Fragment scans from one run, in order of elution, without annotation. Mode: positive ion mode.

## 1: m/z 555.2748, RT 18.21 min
Moderate, 15-50%	180.0844, 205.0212, 229.2093, 266.1469, 311.2665, 359.1154, 362.8656, 393.1785, 423.0848, 454.7405, 454.9980, 467.3029, 469.5550, 482.9606, 509.0758, 509.9286, 514.2114, 520.3971, 537.5521, 539.2065, 545.8030
Intense, above 50% of base peak	327.2120, 372.1450, 425.0846, 455.2396, 481.9906, 511.2356, 536.5051

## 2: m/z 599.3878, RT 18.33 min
Moderate, 15-50%	317.1468, 334.0842, 354.7424, 437.2432, 493.2095, 495.8970, 500.2916, 501.4642, 511.1504, 511.7223, 538.6288, 543.6740, 553.0321, 553.6174, 555.2489, 556.4805, 568.7515, 574.8215, 577.1499, 579.4631, 583.9430
Intense, above 50% of base peak	455.8031, 458.3955, 541.0024, 558.2097, 577.7006, 580.4634, 581.2292

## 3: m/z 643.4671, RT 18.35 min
Moderate, 15-50%	349.0844, 427.0219, 427.2703, 459.2717, 494.2404, 495.3355, 495.7736, 539.9917, 544.3756, 550.8544, 551.0249, 560.5845, 571.9946, 577.1468, 581.2991, 585.3060, 589.1469, 599.0826, 600.8344, 606.1780, 615.6466, 618.4280, 619.8668, 622.1484, 623.8542, 627.0836, 636.4803
Intense, above 50% of base peak	599.3165

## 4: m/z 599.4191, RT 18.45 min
Intense, above 50% of base peak	326.0847, 340.3962, 407.1155, 444.1471, 471.7739, 474.1083, 494.3667, 495.0219, 507.9282, 511.3533, 525.4280, 530.3970, 533.7101, 537.1715, 545.0291, 545.5991, 555.2540, 556.2241, 557.1759, 559.5588, 569.0310, 573.2969, 576.2333, 580.5167, 582.2875, 583.0217, 586.5223, 587.0012

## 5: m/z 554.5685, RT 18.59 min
Faint, below 15%	392.6783, 453.1785, 462.1786, 479.8656, 493.0448, 494.3921, 496.3324, 508.9468, 511.3021, 523.4803, 525.3450, 531.7720, 536.1620, 537.2764
Moderate, 15-50%	455.2740, 475.0963, 489.9747, 490.8065, 491.4962, 493.8558, 494.7960, 495.0547, 497.7206, 511.9323, 513.7758, 524.2885, 552.7637
Intense, above 50% of base peak	361.8478

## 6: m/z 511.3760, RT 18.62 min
Moderate, 15-50%	181.0532, 292.0219, 423.3357, 450.7646, 456.4906, 475.9607, 476.2329, 476.9905, 486.8391, 491.1058, 492.7319, 493.9026, 494.2168, 495.1766, 499.7109, 502.0849, 506.9601
Intense, above 50% of base peak	177.1157, 437.0842, 437.2403, 453.2238, 455.3095, 467.2880, 486.2469, 487.8935, 491.4149, 501.5218, 503.4911

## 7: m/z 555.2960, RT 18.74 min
Moderate, 15-50%	361.8488, 391.1159, 434.1781, 473.6781, 480.9619, 491.0840, 492.2414, 496.3956, 509.2081, 509.9447, 513.8806, 517.9659, 518.3086, 525.1688, 527.7001, 530.9604, 538.1268, 544.6470, 552.7373, 553.7360
Intense, above 50% of base peak	350.8969, 362.8983, 455.2830, 511.1729, 526.4977, 535.7754, 537.6786, 552.1157

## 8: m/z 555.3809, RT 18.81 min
Moderate, 15-50%	176.0529, 355.0844, 423.2123, 424.3655, 455.1324, 455.3485, 467.9007, 476.0224, 489.8393, 496.1174, 500.8975, 509.0779, 510.6195, 511.1080, 512.2133, 525.9556, 526.2139, 529.4938, 530.1160, 536.0527
Intense, above 50% of base peak	489.0530, 497.1134, 498.1701, 509.7070, 514.9131, 524.2473, 533.4545, 542.8346

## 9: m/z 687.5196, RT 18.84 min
Moderate, 15-50%	361.7731, 469.0788, 494.1155, 514.1508, 535.2717, 537.2096, 573.9478, 581.1783, 589.2142, 591.5842, 595.8678, 599.0692, 608.1820, 610.2974, 612.0873, 627.0358, 644.1806, 645.1122, 647.2106, 668.2169, 669.0570, 671.1779, 672.9592
Intense, above 50% of base peak	496.8725, 597.4427, 619.3344, 643.2355, 670.2924

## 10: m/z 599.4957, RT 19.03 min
Moderate, 15-50%	296.1154, 416.4663, 437.2131, 452.0227, 457.9774, 471.7720, 500.2114, 501.1468, 505.9923, 507.0532, 509.8232, 510.3654, 511.1783, 527.4290, 530.1779, 532.3036, 551.8069, 552.6472, 556.8582, 558.8397, 580.2097, 593.4593, 596.9282
Intense, above 50% of base peak	468.1528, 549.8969, 555.3442, 556.2759, 578.8041

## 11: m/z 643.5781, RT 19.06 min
Faint, below 15%	550.8854, 557.1119, 602.1411
Moderate, 15-50%	540.8338, 600.1769
Intense, above 50% of base peak	615.7097, 618.9937, 624.6501, 640.3969

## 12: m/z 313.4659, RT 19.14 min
Faint, below 15%	101.1149, 110.0821, 113.0200, 157.1769, 296.2390, 308.8644
Moderate, 15-50%	103.1148, 109.0824, 123.1669, 125.0847, 131.0266, 137.1071, 168.9904, 183.1152, 272.1157
Intense, above 50% of base peak	151.1468, 211.1465, 257.1340

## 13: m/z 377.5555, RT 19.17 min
Moderate, 15-50%	136.9593, 143.1663, 157.1156, 169.0529, 173.1778, 185.1779, 197.1602, 198.0923, 210.1156, 241.2095, 247.3031, 253.0771, 253.2985, 269.2567, 293.0714, 332.1466, 336.1762, 350.2721, 353.7406, 356.1475, 361.2410
Intense, above 50% of base peak	128.0291, 155.0744, 159.0828, 171.0640, 251.1092, 295.0685, 309.3570

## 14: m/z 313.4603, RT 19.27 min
Faint, below 15%	109.1161, 240.8915
Moderate, 15-50%	103.1131, 120.8327, 151.1455, 181.8969, 194.0845, 218.9906, 221.2400, 231.1143, 257.0981, 287.0984, 294.2752, 297.3016
Intense, above 50% of base peak	123.0568, 137.0477, 139.1504, 233.1481, 238.2404, 271.0844, 294.1352

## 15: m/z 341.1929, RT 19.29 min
Faint, below 15%	123.1447, 175.1104, 212.9550, 266.2046, 267.2532, 337.4127
Moderate, 15-50%	109.0533, 113.1157, 135.9906, 138.0726, 144.8654, 149.0836, 177.1147, 203.0843, 248.1466, 269.0540, 276.9905, 285.3167, 322.2410, 324.2086
Intense, above 50% of base peak	103.0487, 120.9278, 125.0479, 247.0847, 265.1248, 267.0530, 285.1255, 286.2095

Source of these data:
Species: Fungi
Instrument: amaZon X
Preparation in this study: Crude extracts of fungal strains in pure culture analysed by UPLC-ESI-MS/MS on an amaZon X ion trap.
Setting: root endosphere isolate
Method: UPLC-ESI-MS/MS, amaZon X
Material: crude extract of pure fungal culture
Project: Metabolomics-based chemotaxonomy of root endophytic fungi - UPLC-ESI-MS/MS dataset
